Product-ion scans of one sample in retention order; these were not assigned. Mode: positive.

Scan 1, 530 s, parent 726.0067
{"mz_array": [99.087,115.080,117.060,117.096,133.092,137.111,157.126,175.101,175.136,177.115,186.129,233.178,389.222,389.255,447.292,505.295,505.337,563.341,621.390,679.420,680.424,699.483,699.984,703.470,704.125,722.491,722.792,723.474],
 "intensity_array": [36,20,20,100,19,32,41,25,37,21,40,46,51,47,21,31,33,47,21,35,19,49,19,23,22,22,33,29]}

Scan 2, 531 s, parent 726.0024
{"mz_array": [81.037,87.049,99.085,117.096,133.089,157.107,175.103,175.137,186.128,215.150,233.176,313.204,331.212,389.212,389.253,447.288,505.303,505.339,563.377,621.382,681.432,699.495,703.458,703.800,721.996,722.488,722.999,723.472],
 "intensity_array": [27,35,59,100,35,31,32,65,30,31,52,29,40,71,61,82,47,62,45,62,25,29,43,26,27,43,53,25]}

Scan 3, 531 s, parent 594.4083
{"mz_array": [87.049,99.086,115.079,117.096,133.090,157.108,157.125,175.136,233.176,313.203,331.213,331.683,363.161,389.255,390.248,407.230,418.245,447.294,448.292,465.266,476.301,505.333,523.305,537.292,563.366,564.379,581.367,591.386],
 "intensity_array": [31,47,40,48,40,26,47,55,30,32,32,24,31,93,27,33,41,100,42,33,35,55,29,25,49,28,24,77]}

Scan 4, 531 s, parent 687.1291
{"mz_array": [81.038,87.049,89.065,99.084,115.080,117.095,133.091,157.124,175.135,177.114,188.107,221.145,233.176,371.247,447.293,491.314,503.316,579.372,581.358,609.387,623.396,629.421,629.758,684.108,684.449,684.962,685.211,685.458],
 "intensity_array": [27,36,32,25,45,78,100,25,28,38,53,31,25,27,26,35,27,23,31,25,42,36,36,34,67,28,73,92]}

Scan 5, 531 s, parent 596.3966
{"mz_array": [81.036,87.049,89.067,99.086,117.095,133.093,175.139,233.176,313.204,331.212,336.067,349.188,380.251,389.249,390.254,393.217,407.222,447.291,465.265,505.332,506.347,523.305,563.372,564.383,581.350,593.372,596.394],
 "intensity_array": [5,4,6,4,14,6,9,6,6,8,5,4,5,11,6,4,5,13,5,14,4,4,7,4,7,4,100]}

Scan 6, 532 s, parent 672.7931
{"mz_array": [87.049,89.066,99.086,117.096,133.092,144.081,175.135,177.116,614.756,669.445,669.948,670.459,670.958],
 "intensity_array": [5,8,7,12,7,4,6,4,4,14,15,100,62]}

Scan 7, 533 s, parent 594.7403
{"mz_array": [87.049,115.079,117.095,133.090,157.109,175.136,195.116,233.180,283.180,313.202,331.209,349.186,380.242,389.250,396.092,447.290,468.335,505.337,523.302,524.327,563.379,564.379,581.348,591.388,592.125,592.388],
 "intensity_array": [32,28,87,30,20,79,26,37,20,43,50,28,20,100,21,77,19,32,31,20,44,20,50,29,24,29]}

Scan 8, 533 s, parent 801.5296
{"mz_array": [103.043,115.079,117.096,157.108,157.126,175.137,186.126,215.147,233.178,273.189,313.200,331.211,361.184,389.252,419.233,429.280,447.292,477.268,505.338,535.306,563.378,593.349,651.393,652.398,709.437,767.480,799.046,801.529],
 "intensity_array": [3,2,6,3,4,6,5,3,4,3,2,3,2,5,3,2,5,2,2,3,3,3,2,2,3,4,2,100]}

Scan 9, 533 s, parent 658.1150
{"mz_array": [87.049,89.064,108.090,115.080,117.096,133.091,144.080,157.126,173.100,175.138,233.178,255.160,389.251,391.229,446.794,447.294,462.257,463.285,477.302,505.336,563.374,581.352,600.396,623.396,654.754,655.095,655.425,655.763],
 "intensity_array": [22,40,33,37,96,28,20,30,26,28,26,23,47,21,20,39,26,25,21,44,32,32,21,24,71,100,53,27]}

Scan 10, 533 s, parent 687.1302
{"mz_array": [89.063,99.084,115.081,117.095,133.092,144.079,175.136,177.116,313.200,389.252,417.263,447.294,498.320,505.334,563.379,621.415,623.399,629.423,629.754,679.755,683.422,683.784,684.111,684.439,684.738,685.209,685.394,685.461],
 "intensity_array": [85,48,37,100,90,38,99,42,37,35,35,76,35,62,30,36,40,76,65,30,32,32,75,78,33,42,42,56]}

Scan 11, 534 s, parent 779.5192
{"mz_array": [87.048,99.087,103.043,115.080,117.095,157.108,157.125,175.136,186.129,215.150,233.178,313.196,375.203,389.254,433.239,447.291,467.310,489.322,491.285,505.337,549.327,563.379,607.377,621.417,665.411,679.458,723.448,779.515],
 "intensity_array": [4,4,4,5,9,4,7,8,3,2,5,2,2,4,4,5,3,2,4,5,4,3,3,3,4,2,4,100]}

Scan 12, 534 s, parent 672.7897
{"mz_array": [89.065,99.085,117.096,133.092,173.125,175.136,177.116,313.200,331.207,361.222,389.251,419.257,447.293,448.315,468.275,477.300,491.322,505.333,535.339,564.378,641.433,655.386,669.445,669.768,669.950,670.369,670.459,670.958],
 "intensity_array": [6,12,15,9,5,17,15,7,6,6,8,7,9,5,6,6,5,12,5,5,6,5,20,11,16,9,100,67]}

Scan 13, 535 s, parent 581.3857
{"mz_array": [89.064,99.086,117.094,133.090,175.136,299.141,313.200,331.212,389.255,421.242,447.303,483.307,503.322,505.343,506.337,537.327,559.876,563.376,564.373,579.022,581.382],
 "intensity_array": [5,6,9,6,8,9,10,6,24,6,10,8,4,9,6,4,5,8,5,5,100]}

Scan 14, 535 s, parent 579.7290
{"mz_array": [87.050,117.095,175.131,233.176,313.205,331.211,389.249,425.260,425.765,447.295,505.336,577.038,577.364],
 "intensity_array": [36,100,28,28,39,30,81,25,24,40,40,26,25]}

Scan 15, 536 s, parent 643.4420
{"mz_array": [87.049,89.064,99.085,115.080,117.096,133.092,157.126,175.138,177.116,313.199,331.210,380.247,389.251,391.234,393.213,405.247,447.297,461.295,505.338,563.376,579.373,609.385,621.413,623.401,640.082,640.417,641.087,641.934],
 "intensity_array": [41,45,31,33,97,88,38,93,53,32,34,34,72,41,30,35,69,32,52,52,33,40,43,42,90,100,52,37]}

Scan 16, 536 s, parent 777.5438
{"mz_array": [87.051,99.086,117.096,157.125,175.136,186.126,215.147,233.178,313.201,375.235,389.251,409.273,429.282,433.254,438.294,447.296,467.317,491.278,505.333,549.320,563.382,607.371,621.407,665.415,722.161,723.448,737.500,752.502],
 "intensity_array": [30,45,100,68,84,39,33,30,34,23,48,24,24,26,31,51,24,24,33,25,46,28,43,50,29,38,36,22]}

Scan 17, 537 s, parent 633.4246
{"mz_array": [89.067,99.086,103.043,115.080,117.095,133.092,157.128,175.137,233.177,313.201,331.211,389.252,407.194,410.262,447.293,448.292,467.312,476.279,488.331,505.308,505.343,563.379,581.320,630.079,630.418,630.753,631.089,631.407],
 "intensity_array": [7,13,7,8,16,8,15,23,13,13,7,17,8,9,15,8,8,8,7,8,16,9,7,75,100,71,30,22]}

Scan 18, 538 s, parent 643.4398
{"mz_array": [89.066,99.084,108.089,117.095,133.086,144.081,157.127,166.093,175.137,177.116,186.127,233.179,313.201,389.253,390.251,437.240,447.293,505.336,519.339,553.327,563.372,593.384,607.399,611.360,621.424,640.081,640.413,641.423],
 "intensity_array": [29,26,26,100,33,35,39,34,82,33,33,55,29,72,31,31,58,53,31,46,38,31,31,41,28,68,65,31]}

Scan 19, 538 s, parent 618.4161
{"mz_array": [87.049,89.066,101.102,103.044,108.091,117.096,157.111,175.137,177.116,233.178,313.203,331.213,363.166,389.252,390.254,421.201,447.296,454.271,505.339,541.836,563.378,614.719,615.056,615.408,615.742,616.074,616.418,616.735],
 "intensity_array": [7,14,8,10,8,27,6,18,10,11,10,10,10,18,7,7,26,7,17,6,14,7,10,100,60,63,25,8]}

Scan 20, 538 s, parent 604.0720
{"mz_array": [87.049,103.044,115.081,117.096,133.091,151.073,175.137,177.119,233.179,319.180,331.205,371.241,389.253,419.261,432.255,435.219,447.301,448.298,493.269,505.330,563.379,577.358,600.728,601.056,601.154,601.404,601.729,602.373],
 "intensity_array": [32,52,31,51,26,28,42,24,34,25,36,33,100,25,27,25,58,44,36,34,38,41,71,79,26,69,28,24]}

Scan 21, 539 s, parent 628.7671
{"mz_array": [87.048,89.065,99.086,115.080,117.096,133.091,175.138,223.070,224.069,233.176,313.204,331.211,355.076,371.111,389.251,393.216,447.296,477.307,505.337,534.328,567.341,621.426,625.397,625.750,626.076,626.419,626.657,626.927],
 "intensity_array": [49,49,46,78,100,53,77,38,38,38,32,33,65,30,65,36,66,30,60,33,48,46,57,48,34,37,32,51]}

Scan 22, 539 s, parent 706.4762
{"mz_array": [87.049,89.067,99.086,115.080,117.096,133.090,144.081,157.126,175.137,177.114,184.078,233.178,319.177,349.182,391.233,447.286,505.329,519.313,551.339,667.419,670.446,670.956,681.445,703.117,703.461,703.795,704.133,706.469],
 "intensity_array": [12,20,25,15,33,27,19,27,43,15,22,23,12,15,10,23,15,10,10,11,13,15,11,14,27,31,16,100]}

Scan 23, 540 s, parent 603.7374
{"mz_array": [87.048,103.043,115.081,117.096,157.127,175.136,313.203,319.130,331.216,371.245,377.174,389.251,432.250,447.293,461.778,490.303,503.318,523.304,563.376,577.348,586.060,600.731,601.067,601.170,601.396,601.732,602.066],
 "intensity_array": [39,18,31,47,22,26,25,18,15,18,16,41,16,34,19,18,14,14,22,18,16,92,100,16,97,40,36]}

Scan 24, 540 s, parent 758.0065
{"mz_array": [87.051,99.085,115.080,117.095,157.110,157.124,175.137,186.126,233.181,313.200,380.249,389.249,409.271,438.293,447.254,447.297,448.295,467.313,496.331,505.340,525.356,525.861,563.375,621.419,679.420,679.462,737.477,758.005],
 "intensity_array": [4,5,6,23,4,6,8,5,5,5,4,9,4,6,4,8,4,4,5,9,4,4,7,6,4,6,7,100]}

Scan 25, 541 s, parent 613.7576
{"mz_array": [87.050,115.079,117.096,133.090,157.127,175.134,223.065,233.175,285.014,313.197,331.209,349.185,355.075,371.251,389.251,407.221,447.289,465.274,505.325,563.371,581.359,588.891,595.351,610.397,610.734,611.067,611.392,611.892],
 "intensity_array": [15,12,21,16,12,18,8,12,9,12,10,8,14,9,15,12,16,7,15,11,8,8,8,12,22,13,100,55]}

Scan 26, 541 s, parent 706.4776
{"mz_array": [87.052,99.086,115.081,117.096,133.090,144.084,175.136,177.116,184.075,233.177,333.190,447.299,461.281,505.335,579.376,595.362,639.398,648.776,649.112,653.415,670.449,670.971,671.466,681.451,683.407,703.459,704.134,706.471],
 "intensity_array": [19,24,19,56,40,18,51,32,19,25,14,16,15,17,16,18,15,17,15,15,17,23,15,14,13,44,14,100]}

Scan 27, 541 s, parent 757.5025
{"mz_array": [87.051,108.092,115.079,117.060,117.096,157.108,157.127,175.136,186.127,233.181,313.201,331.207,380.255,389.214,389.254,438.289,447.295,467.309,496.326,505.301,505.337,563.348,563.375,621.419,622.424,679.462,737.473,757.503],
 "intensity_array": [3,4,3,3,13,5,5,10,6,5,4,3,4,4,7,3,11,5,4,5,9,4,5,7,3,4,7,100]}

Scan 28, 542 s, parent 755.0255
{"mz_array": [99.086,108.091,115.080,117.096,157.112,175.136,186.128,233.180,380.251,389.216,389.252,409.270,447.264,447.297,467.309,505.326,525.355,563.375,679.462,737.461,737.498,751.509,751.813,752.023,752.158,752.495,752.835,753.157],
 "intensity_array": [28,33,56,100,26,80,21,68,25,35,43,28,33,49,29,30,23,27,28,26,28,39,25,32,82,93,70,43]}

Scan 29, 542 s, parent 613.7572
{"mz_array": [87.049,115.080,117.095,133.090,157.129,175.137,177.117,223.068,233.180,285.015,313.204,331.212,349.184,355.070,356.070,359.033,360.211,389.248,407.232,447.292,505.328,534.838,563.376,588.396,610.393,610.730,611.388,611.891],
 "intensity_array": [13,21,28,19,17,16,16,15,15,14,17,18,18,25,14,12,12,60,14,40,19,11,27,12,13,14,100,55]}

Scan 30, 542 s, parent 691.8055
{"mz_array": [89.065,99.087,115.079,117.095,133.090,144.082,157.124,166.094,175.137,177.118,233.182,313.201,389.254,405.247,447.293,505.335,507.317,563.378,621.422,623.399,634.427,653.409,683.418,688.462,688.782,689.123,689.454,689.782],
 "intensity_array": [49,49,59,100,56,34,35,27,86,42,36,23,39,24,57,45,42,32,44,31,32,28,29,28,99,44,43,25]}

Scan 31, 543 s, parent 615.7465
{"mz_array": [89.062,117.097,133.091,157.106,157.127,175.136,177.114,233.179,255.160,313.198,331.209,349.185,360.213,371.239,389.251,407.227,429.290,447.294,448.298,505.333,506.338,523.310,563.370,581.353,612.895,613.052,613.712,615.743],
 "intensity_array": [5,12,5,6,4,6,3,4,4,4,4,7,4,4,14,6,3,16,4,11,4,8,10,11,4,6,4,100]}

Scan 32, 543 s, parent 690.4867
{"mz_array": [87.051,89.065,99.086,115.079,117.097,133.090,144.083,157.127,175.137,177.117,233.180,313.207,319.182,331.215,349.189,377.211,389.251,393.215,407.226,447.294,493.309,505.337,507.323,563.378,679.466,688.115,688.451,688.783],
 "intensity_array": [56,41,41,55,91,77,46,63,53,48,30,28,31,27,30,30,50,38,29,48,28,41,28,27,32,42,82,100]}

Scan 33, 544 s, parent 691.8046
{"mz_array": [87.049,99.086,115.080,117.097,133.090,157.126,175.137,177.115,233.177,313.199,371.236,377.223,389.257,410.257,447.293,449.279,477.305,491.321,505.340,563.378,621.416,634.433,667.431,683.422,688.446,688.779,689.118,689.457],
 "intensity_array": [25,75,42,100,52,41,97,37,26,23,23,26,32,24,63,23,25,28,61,32,26,34,27,24,33,50,64,53]}

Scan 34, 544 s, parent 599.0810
{"mz_array": [99.086,117.095,133.089,144.082,157.107,157.125,175.137,177.114,233.179,313.204,331.216,363.203,389.261,396.243,421.247,425.270,433.261,447.295,448.299,454.284,483.310,505.337,537.325,563.380,595.369,596.050,596.137,596.389],
 "intensity_array": [33,82,54,29,34,47,66,23,29,39,26,30,80,32,24,25,26,72,31,33,34,100,25,64,28,60,41,30]}

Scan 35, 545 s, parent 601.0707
{"mz_array": [81.036,87.050,89.065,99.085,117.096,133.089,157.109,175.138,177.115,255.158,313.201,331.210,389.253,396.247,425.270,447.291,454.291,454.798,483.303,483.799,503.323,505.337,512.339,537.322,541.350,563.384,599.385,601.066],
 "intensity_array": [4,5,6,5,20,4,4,12,4,5,6,5,12,4,5,12,4,5,5,4,4,8,4,5,5,13,4,100]}

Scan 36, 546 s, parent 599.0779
{"mz_array": [87.050,97.071,115.081,117.096,133.091,144.081,157.127,175.137,186.129,305.156,313.204,331.210,389.251,425.266,447.296,448.301,454.285,505.337,506.335,512.316,541.346,563.370,595.371,595.718,596.053,596.389,596.720,597.393],
 "intensity_array": [78,33,30,77,69,43,52,56,35,30,30,37,93,35,76,45,32,72,37,33,34,34,54,60,86,100,46,41]}

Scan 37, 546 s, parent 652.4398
{"mz_array": [87.050,99.085,103.044,115.081,117.096,133.090,157.124,166.094,175.136,177.118,210.044,331.207,389.255,407.194,447.293,505.338,563.389,648.941,649.079,649.180,649.428,649.528,649.686,649.764,650.096,650.430,650.768],
 "intensity_array": [6,6,10,4,17,7,5,4,6,5,4,4,6,5,10,7,7,8,8,5,100,4,7,91,58,25,8]}

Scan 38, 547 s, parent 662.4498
{"mz_array": [87.049,89.065,99.085,117.096,133.090,175.136,221.138,233.178,291.221,313.199,331.216,375.238,389.250,405.249,437.238,447.289,448.289,461.292,491.307,505.331,563.383,621.420,653.407,659.097,659.430,659.686,659.765,660.091],
 "intensity_array": [47,33,47,100,38,73,24,39,27,28,29,24,64,28,27,43,30,23,41,36,36,27,25,31,67,30,34,38]}

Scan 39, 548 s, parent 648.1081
{"mz_array": [87.050,89.065,99.085,117.095,133.091,144.082,157.126,175.139,233.180,313.201,389.220,403.252,410.260,419.257,447.292,477.300,479.286,505.336,563.372,593.393,595.372,621.410,623.403,625.382,644.757,645.096,645.426,645.761],
 "intensity_array": [27,31,42,71,68,24,23,55,43,35,36,26,23,37,43,36,28,49,33,26,25,39,23,23,62,100,83,35]}

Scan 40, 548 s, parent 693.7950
{"mz_array": [89.065,99.085,103.041,115.081,117.096,133.088,157.111,166.092,175.139,177.116,233.178,313.198,331.214,389.251,447.292,477.289,505.338,506.335,563.369,621.419,622.427,634.758,651.420,679.458,691.462,691.748,692.081,693.791],
 "intensity_array": [8,8,5,8,17,6,9,6,15,6,9,7,6,12,10,5,9,6,12,13,5,5,5,8,14,7,9,100]}

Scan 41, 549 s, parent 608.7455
{"mz_array": [87.049,103.045,108.091,117.096,157.106,175.138,186.131,233.177,313.203,331.208,333.159,371.246,389.254,391.194,410.249,447.292,497.298,505.333,507.286,563.376,565.323,586.385,605.394,605.727,606.068],
 "intensity_array": [62,43,28,60,27,62,38,60,35,32,28,40,100,62,33,57,40,97,34,39,50,25,87,42,63]}

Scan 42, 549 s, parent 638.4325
{"mz_array": [87.049,117.095,133.092,157.128,175.136,203.132,233.179,313.204,331.214,363.166,371.232,389.257,393.211,417.260,447.294,487.326,505.332,563.381,615.403,617.414,621.419,634.756,635.089,635.422,635.759,636.088,636.151,636.751],
 "intensity_array": [33,24,7,8,10,6,9,8,10,6,7,11,8,7,12,6,12,6,6,6,10,27,100,93,39,15,6,6]}

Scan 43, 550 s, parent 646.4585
{"mz_array": [87.050,115.081,117.095,133.090,157.125,175.137,177.115,233.178,313.200,375.241,389.249,393.210,419.258,435.259,447.281,463.286,505.335,563.379,567.340,621.418,622.417,625.379,643.069,643.159,643.386,644.086,644.419,644.755],
 "intensity_array": [46,34,74,100,50,93,45,44,44,31,71,54,35,36,49,28,79,69,41,47,31,35,31,35,47,66,84,59]}

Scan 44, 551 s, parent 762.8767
{"mz_array": [108.091,117.096,157.108,157.126,175.137,186.127,215.150,233.178,371.244,380.249,389.253,409.272,438.295,447.296,467.316,467.810,496.330,496.833,505.337,525.354,554.379,563.376,612.919,621.422,622.425,679.456,728.494,737.506],
 "intensity_array": [27,100,54,59,92,68,41,76,30,34,65,65,50,84,52,33,67,41,76,54,40,76,31,66,33,57,45,71]}

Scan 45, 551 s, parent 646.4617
{"mz_array": [87.050,99.086,115.081,117.095,133.090,144.082,157.128,175.136,177.118,313.199,331.211,371.241,389.252,390.251,393.215,411.247,447.298,448.297,469.290,491.318,505.334,563.376,621.420,625.376,643.401,644.087,644.418,644.758],
 "intensity_array": [30,28,34,76,24,30,32,90,29,38,28,22,59,23,46,31,100,23,29,22,48,55,52,37,36,57,93,73]}

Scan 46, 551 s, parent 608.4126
{"mz_array": [87.050,89.066,99.083,115.079,117.096,133.092,157.108,175.135,197.122,233.178,275.113,313.203,352.205,389.251,391.200,410.254,447.293,449.224,468.290,505.334,506.330,563.379,564.381,565.339,605.404,605.739,606.075,606.399],
 "intensity_array": [21,18,23,18,34,18,12,14,16,17,12,12,18,47,14,15,31,14,12,30,15,22,20,25,100,82,52,31]}

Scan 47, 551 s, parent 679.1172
{"mz_array": [81.037,87.048,99.085,115.081,117.096,133.093,166.095,175.136,177.119,233.182,313.203,331.219,389.253,447.292,484.298,505.339,507.314,539.302,563.381,571.355,577.376,600.390,621.419,655.395,676.441,677.087,677.419,679.113],
 "intensity_array": [6,6,8,7,24,12,10,16,8,15,16,7,15,16,8,13,6,6,14,7,6,7,12,10,8,7,29,100]}

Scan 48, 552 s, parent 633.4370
{"mz_array": [87.049,89.065,99.084,117.096,133.090,175.136,233.180,313.201,331.212,349.183,371.245,380.249,389.248,410.259,418.254,429.282,447.292,465.271,505.332,563.375,581.347,592.385,621.417,630.080,630.425,630.745,631.406,631.907],
 "intensity_array": [42,31,32,86,79,64,31,27,33,27,44,25,90,29,26,39,100,27,95,50,34,25,42,51,32,26,36,27]}

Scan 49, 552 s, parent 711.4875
{"mz_array": [99.085,103.043,115.079,117.096,133.090,144.081,157.126,175.136,177.116,233.178,333.191,391.232,421.237,447.284,449.274,537.323,563.374,565.360,623.403,653.445,667.416,696.466,707.790,708.126,708.219,708.455,708.803,709.126],
 "intensity_array": [57,21,34,100,52,19,49,59,25,27,17,17,17,25,20,25,21,26,18,21,20,18,18,71,20,49,46,23]}

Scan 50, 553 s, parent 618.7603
{"mz_array": [103.044,115.079,117.095,133.090,157.110,175.135,215.147,233.177,255.159,313.200,389.251,433.277,447.292,463.281,491.314,505.343,521.327,537.321,563.371,579.365,615.402,615.747,615.911,616.068],
 "intensity_array": [35,33,92,56,40,64,32,37,42,47,100,31,59,48,30,46,28,30,44,29,48,71,26,59]}

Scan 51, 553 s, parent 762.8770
{"mz_array": [87.049,99.085,108.090,115.080,117.096,157.107,157.126,175.138,186.129,233.177,380.248,389.252,409.270,438.289,438.794,447.295,467.312,467.812,496.335,505.334,525.348,554.374,563.378,583.396,621.419,679.464,737.500,738.507],
 "intensity_array": [30,27,28,39,100,29,42,68,33,44,45,46,45,66,38,80,57,38,62,49,65,26,58,27,60,65,61,32]}

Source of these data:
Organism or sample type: Mus musculus
Mass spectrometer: impact
Infection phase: post
Latitude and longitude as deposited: 32.84 N, 117.26 W
Treatment: Trypanosoma cruzi infection (CL+Luc)
Material: feces
Time: day 3 post-infection
Method: LC-MS C18 positive ESI, maXis Impact
Extract: 50% methanol
Health: Chagas disease (infected)
Repository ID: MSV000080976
